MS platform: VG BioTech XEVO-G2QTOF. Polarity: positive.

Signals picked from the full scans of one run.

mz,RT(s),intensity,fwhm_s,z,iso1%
117.033,185,6.8e1,4,-,-
164.044,186,1.2e2,4,-,-
303.053,234,1.9e3,3,-,-
288.057,251,3.0e2,1,-,-
449.112,251,9.9e1,7,-,-
287.055,252,1.7e3,3,-,-
590.278,314,1.2e3,3,1,39
422.196,314,1.2e2,2,-,-
169.087,321,2.1e2,2,-,-
485.255,334,3.1e2,5,-,-
503.250,334,2.6e2,5,-,-
485.240,334,1.4e2,6,-,-
467.240,334,8.9e1,6,-,-
1103.510,334,5.6e1,4,-,-
503.276,335,2.5e2,6,-,-
486.265,335,7.0e1,7,-,-
169.093,336,1.2e2,3,-,-
565.190,336,7.6e1,2,-,-
1121.484,336,5.8e1,3,-,-
1202.414,336,1.0e2,5,-,-
169.085,344,1.8e2,3,-,-
1054.482,349,1.2e2,5,-,-
1072.523,349,9.1e1,7,-,-
1169.465,351,2.5e3,7,1,79
567.227,351,1.6e3,6,1,28
1171.445,351,5.0e2,7,-,-
451.246,351,3.9e2,5,-,-
1089.512,351,3.6e2,7,1,82
1171.489,351,3.4e2,6,-,-
283.172,351,3.0e2,5,-,-
1053.494,351,2.6e2,6,-,-
470.266,351,1.8e2,3,-,-
381.134,351,1.7e2,6,-,-
549.217,351,1.2e2,7,1,44
736.315,351,1.2e2,5,-,-
1173.474,351,1.0e2,5,-,-
1072.469,351,1.0e2,9,-,-
1151.498,351,7.0e1,6,-,-
169.085,351,1.6e3,7,-,-
1169.486,351,5.3e2,6,-,-
1071.489,351,2.1e2,6,-,-
531.211,351,2.0e2,5,-,-
1055.502,351,7.1e1,7,-,-
469.255,352,5.8e2,3,-,-
487.273,352,5.6e2,7,-,-
1089.498,352,4.2e2,6,-,-
433.230,352,2.1e2,7,-,-
1089.569,352,5.9e1,5,-,-
1055.472,352,5.2e1,6,-,-
551.228,352,3.8e1,5,-,-
1134.458,352,3.6e1,8,-,-
470.260,353,3.0e2,2,-,-
735.304,353,1.1e2,8,-,-
452.250,353,8.8e1,3,-,-
1151.413,353,3.5e1,7,-,-
956.523,355,4.4e1,5,-,-
149.022,657,3.5e1,6,-,-
108.904,661,9.2e1,5,-,-
106.907,661,3.9e1,9,-,-
142.121,706,1.6e2,7,-,-
102.127,751,2.6e1,5,-,-
142.122,754,1.3e2,8,-,-
97.967,789,1.2e2,4,-,-
